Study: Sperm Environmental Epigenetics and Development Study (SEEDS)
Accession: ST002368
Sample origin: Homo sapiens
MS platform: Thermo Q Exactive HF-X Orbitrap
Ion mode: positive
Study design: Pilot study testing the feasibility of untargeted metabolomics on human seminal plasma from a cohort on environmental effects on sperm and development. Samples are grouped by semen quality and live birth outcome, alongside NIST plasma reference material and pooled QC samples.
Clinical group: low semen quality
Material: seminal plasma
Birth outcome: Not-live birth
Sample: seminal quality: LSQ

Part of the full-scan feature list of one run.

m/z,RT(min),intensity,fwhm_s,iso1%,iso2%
693.6993,6.63,4.3e5,20,49,-
165.0887,6.65,2.8e6,13,-,-
261.2205,6.65,3.7e5,16,-,-
683.3506,6.68,1.2e7,6,118,-
547.0831,6.68,6.7e6,5,-,-
546.8824,6.68,4.5e6,5,-,-
85.0285,6.68,1.2e6,8,-,-
223.0941,6.68,9.6e5,9,-,-
143.1068,6.68,5.3e5,14,-,-
270.2301,6.70,1.7e6,11,35,-
520.4310,6.70,4.7e5,21,-,-
136.0741,6.70,3.4e5,424,-,-
132.9584,6.73,1.4e7,46,-,-
260.2170,6.73,7.8e6,21,-,-
91.0391,6.73,7.2e6,718,3,-
215.1254,6.73,4.5e6,5,-,-
805.2004,6.73,3.6e6,6,-,-
805.4011,6.73,3.0e6,6,-,-
805.6018,6.73,2.3e6,6,-,-
805.8022,6.73,1.5e6,6,-,-
804.9998,6.73,1.5e6,6,-,-
677.0771,6.73,7.7e5,8,-,-
155.0680,6.73,7.3e5,8,-,-
152.0703,6.73,3.9e5,11,-,-
196.0030,6.76,1.3e7,17,-,-
671.3351,6.76,1.4e6,10,-,-
519.4274,6.78,1.3e6,21,-,-
138.9896,6.78,3.3e5,112,-,-
715.9612,6.81,7.1e6,6,-,-
715.7607,6.81,7.0e6,6,-,-
715.5602,6.81,4.6e6,6,23,-
716.1616,6.81,4.5e6,10,-,-
716.3622,6.81,2.8e6,6,-,-
260.7187,6.81,2.3e6,21,-,-
894.4497,6.81,1.8e6,5,-,-
894.7004,6.81,1.5e6,6,-,-
207.0992,6.81,1.1e6,13,-,-
506.2865,6.84,1.8e7,6,-,-
87.0805,6.84,9.4e6,19,-,-
205.0120,6.84,5.9e5,500,-,-
153.0340,6.86,1.4e6,450,-,-
479.3119,6.86,8.8e5,14,-,-
776.7902,6.86,8.0e5,8,-,-
276.2302,6.86,6.3e5,8,-,-
231.1542,6.86,5.9e5,10,-,-
776.9908,6.86,5.5e5,8,-,-
647.4930,6.86,5.3e5,8,-,-
647.6598,6.86,5.0e5,6,-,-
201.0238,6.86,3.8e5,104,-,-
140.0683,6.89,5.5e6,89,-,-
125.0391,6.89,4.8e6,435,-,-
805.7988,6.89,1.4e6,8,-,-
153.0524,6.89,3.9e5,109,-,-
209.0107,6.89,3.4e5,110,-,-
152.0081,6.89,3.3e5,25,-,-
134.1176,6.92,9.9e6,29,-,-
304.2250,6.92,4.4e6,8,32,-
161.0122,6.92,2.6e6,81,-,-
289.1620,6.92,1.9e6,10,-,-
223.1749,6.92,6.9e5,8,-,-
179.1044,6.92,4.0e5,6,-,-
209.1149,6.92,3.3e5,14,-,-
196.0030,6.94,1.4e7,11,-,-
118.9791,6.94,1.2e7,8,-,-
215.1255,6.94,1.1e7,6,10,-
211.0941,6.94,9.2e5,21,-,-
284.1856,6.94,9.2e5,8,-,-
199.0942,6.94,6.5e5,17,-,-
781.2238,6.94,6.1e5,6,87,-
552.6894,6.97,1.3e7,5,-,-
552.8899,6.97,1.0e7,5,-,-
580.8142,7.00,1.6e7,5,-,-
358.1971,7.00,1.6e6,6,-,-
122.9750,7.00,1.4e6,75,-,-
169.0836,7.00,8.5e5,8,-,-
129.0911,7.00,4.8e5,29,-,-
221.0785,7.00,4.1e5,13,-,-
183.1018,7.00,4.0e5,35,-,-
679.9389,7.02,1.2e7,5,-,-
231.6882,7.02,4.9e6,5,-,-
300.2168,7.02,3.5e6,5,-,-
232.6960,7.02,2.6e6,5,-,-
462.3691,7.02,1.0e6,10,-,-
810.2043,7.02,7.0e5,9,-,-
151.0731,7.02,3.4e5,41,-,-
508.3022,7.05,5.6e6,6,-,-
272.1856,7.05,2.7e6,6,-,-
810.4041,7.05,5.4e5,16,-,-
276.2120,7.05,4.9e5,8,-,-
305.2328,7.08,2.6e6,6,49,-
193.0837,7.10,7.2e6,9,10,-
630.3117,7.10,2.0e6,5,-,-
153.0911,7.10,7.7e5,11,-,-
111.0442,7.10,6.4e5,13,-,-
124.0394,7.10,4.9e5,121,-,-
171.1017,7.13,7.0e5,13,-,-
167.1044,7.13,3.5e5,10,-,-
232.6961,7.15,3.7e6,5,-,-
776.3890,7.15,1.2e6,8,-,-
213.1097,7.15,1.1e6,8,-,-
141.0910,7.15,3.6e5,75,-,-
506.2866,7.18,1.8e7,5,25,-
196.0030,7.18,1.5e7,14,-,-
690.6051,7.18,1.7e6,6,-,-
273.2248,7.18,3.9e5,13,-,-
221.1149,7.18,3.5e5,11,-,-
195.0178,7.21,6.4e5,435,-,-
481.3275,7.21,6.1e5,13,-,-
118.9791,7.23,1.3e7,11,-,-
171.0335,7.23,2.8e6,476,-,-
781.2239,7.23,7.2e5,14,78,-
132.9584,7.26,1.3e7,16,-,-
235.0941,7.26,6.1e5,6,-,-
211.1441,7.29,5.5e6,6,-,-
946.6417,7.29,2.4e6,5,-,-
946.4748,7.29,1.3e6,5,-,-
233.1261,7.29,9.9e5,11,-,-
885.8598,7.29,7.1e5,8,-,-
135.0322,7.29,4.5e5,174,-,-
953.9796,7.31,3.0e6,8,65,-
954.3136,7.31,2.4e6,10,-,-
953.8123,7.31,2.0e6,8,164,-
738.0496,7.31,1.4e6,8,-,-
885.4583,7.31,1.1e6,8,-,-
954.6478,7.31,1.1e6,8,-,-
885.6590,7.31,1.1e6,8,-,-
737.8827,7.31,1.0e6,6,90,-
479.3118,7.31,9.5e5,8,-,-
885.2580,7.31,9.0e5,8,-,-
953.6452,7.31,7.4e5,5,-,-
738.3838,7.31,6.2e5,6,-,-
715.8608,7.31,4.7e5,10,-,-
807.7469,7.34,1.8e7,5,-,-
808.0812,7.34,1.2e7,5,-,-
239.0890,7.34,9.1e6,6,10,-
506.2865,7.34,8.6e6,6,27,-
808.4155,7.34,5.3e6,5,-,-
217.1072,7.34,1.4e6,6,-,-
817.9836,7.34,5.9e5,11,-,-
251.2117,7.34,5.8e5,6,-,-
274.2326,7.34,4.5e5,6,-,-
251.1253,7.34,4.5e5,26,-,-
636.4329,7.34,4.4e5,10,-,-
231.6882,7.34,4.4e5,24,-,-
508.3022,7.37,7.2e6,6,-,-
226.1414,7.37,1.5e6,8,-,-
616.3251,7.37,1.5e6,10,-,-
770.4029,7.37,1.4e6,5,-,-
616.5260,7.37,1.3e6,10,-,-
616.1246,7.37,1.2e6,6,-,-
616.7265,7.37,1.0e6,6,-,-
194.1153,7.37,1.0e6,10,-,-
269.2223,7.37,9.5e5,8,-,-
770.1552,7.37,5.0e5,8,-,-
172.1333,7.37,4.3e5,8,-,-
120.0809,7.39,1.3e6,11,-,-
208.0963,7.39,9.7e5,10,-,-
513.7725,7.39,5.9e5,13,-,-
743.3808,7.42,2.8e6,6,-,-
737.3670,7.42,1.2e6,5,-,-
392.1815,7.42,1.1e6,18,-,-
438.5508,7.42,9.5e5,6,80,-
590.2951,7.42,5.2e5,8,-,-
149.0159,7.42,3.8e5,57,-,-
193.1313,7.42,3.7e5,109,-,-
134.9965,7.45,1.1e7,13,-,-
714.8697,7.45,4.2e6,5,-,-
715.1202,7.45,2.4e6,5,-,-
684.1930,7.45,9.7e5,10,78,-
270.2301,7.45,7.6e5,6,-,-
199.0942,7.45,5.2e5,8,-,-
179.0680,7.45,4.1e5,150,-,-
151.0054,7.47,9.2e6,107,-,-
211.1441,7.47,2.8e6,5,-,-
260.2170,7.47,1.7e6,6,39,-
636.3220,7.47,5.8e5,14,-,-
213.9591,7.47,3.7e5,109,-,-
132.9584,7.50,1.4e7,11,-,-
105.0731,7.50,8.2e5,103,-,-
135.0328,7.50,4.1e5,59,-,-
260.0009,7.50,3.3e5,87,-,-
241.0682,7.53,2.9e6,5,-,-
613.1159,7.55,1.8e7,5,-,-
225.1097,7.58,2.0e6,6,-,-
826.4100,7.58,1.1e6,6,94,-
826.2423,7.58,7.3e5,6,144,-
209.1149,7.58,4.7e5,34,-,-
129.0527,7.58,3.9e5,109,-,-
561.9327,7.61,1.3e7,5,82,-
833.7477,7.61,2.8e6,6,-,-
834.0817,7.61,1.9e6,6,-,-
833.5808,7.61,1.7e6,6,149,-
833.4139,7.61,7.1e5,6,-,-
128.1071,7.61,5.2e5,16,-,-
152.0706,7.61,4.0e5,13,-,-
606.3078,7.63,4.1e6,6,-,-
80.9479,7.63,3.8e5,101,-,-
396.2745,7.63,3.3e5,10,-,-
508.3021,7.66,2.8e6,8,-,-
740.9798,7.66,8.5e5,6,-,-
